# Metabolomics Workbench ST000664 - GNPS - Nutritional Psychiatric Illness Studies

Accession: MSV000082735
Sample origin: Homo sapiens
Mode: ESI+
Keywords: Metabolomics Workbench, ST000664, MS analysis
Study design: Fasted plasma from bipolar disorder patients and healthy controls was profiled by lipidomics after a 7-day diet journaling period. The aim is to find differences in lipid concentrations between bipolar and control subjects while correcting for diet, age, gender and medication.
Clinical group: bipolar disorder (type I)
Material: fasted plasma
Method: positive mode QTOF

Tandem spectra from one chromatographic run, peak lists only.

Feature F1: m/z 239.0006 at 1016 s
239.0000|999
116.9684|315
197.0411|250
163.0754|236
105.0338|162
196.0402|134
117.9719|113
180.9800|102
59.0508|43
80.9489|42
77.0406|38
160.9911|37
152.8914|31
178.9666|23
88.9356|22
136.9801|19
179.1017|19
118.9764|18

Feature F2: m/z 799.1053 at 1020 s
411.0456|999
217.0171|552
605.0736|342
799.1017|244
587.0560|40
393.0373|30
781.0895|27

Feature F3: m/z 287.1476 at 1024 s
287.1465|999
227.0098|221
113.0612|202
59.0635|179
269.1912|159
227.0331|156
116.9654|137
194.9976|130
252.2021|127
128.9541|125
269.1641|109
166.9884|95
270.2144|88
270.2393|88
166.9623|86
122.9843|85
146.9133|85
182.9944|81

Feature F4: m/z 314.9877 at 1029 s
314.9854|999
256.9619|317
232.9903|237
149.0593|199
254.9747|192
194.9585|184
254.9993|180
255.0399|130
98.9757|116
194.9094|87
59.0624|81
128.9543|79
116.9677|71
184.9764|53
62.9833|49
105.0295|48
227.0266|47
212.9022|45

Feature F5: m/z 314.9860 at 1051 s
314.9878|999
256.9644|255
254.9736|113
254.9973|78
255.0436|74
298.2746|68
184.9731|67
116.9675|66
98.9765|66
149.0583|66
232.9925|56
227.0244|52
274.9748|49
59.0623|41
255.9622|39
271.0120|32
194.9617|31
232.9360|30

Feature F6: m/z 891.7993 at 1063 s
891.8094|999
59.0619|63
809.6152|23
809.6438|18
809.5735|12
721.4991|11
831.8572|6
743.4329|6

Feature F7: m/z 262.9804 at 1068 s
262.9816|999
104.9927|645
143.0555|116
101.0088|110
143.0191|90
180.9787|83
203.0764|76
82.9990|55
203.1119|52
220.9713|43
101.9510|30
161.0641|27
203.0349|24
98.9753|23
162.0087|21
195.0343|18
119.0189|18
181.0123|17

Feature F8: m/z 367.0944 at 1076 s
309.0426|999
59.0626|805
367.0925|783
164.9195|151
340.0871|121
195.0334|105
306.8516|86
263.0169|53
268.8964|35
251.9109|34
220.9700|28

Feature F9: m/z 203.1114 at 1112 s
101.0085|999
82.9988|841
143.0549|523
143.0187|298
203.1118|187
161.0657|180
119.0191|138
111.0036|102
161.0286|70
185.0887|69
125.0710|68
173.1067|66
101.9499|60
102.9697|50
155.0817|46
167.0817|43
125.0240|36
83.9989|32

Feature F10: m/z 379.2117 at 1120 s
214.9538|999
258.9633|386
256.9655|272
257.0003|149
232.9651|124
149.0228|102
276.9706|95
318.9999|88
172.9424|86
154.9326|85
275.0119|82
196.9422|82
216.9510|76
318.9518|68
257.9663|60
274.9734|44
298.9509|40
98.9762|38
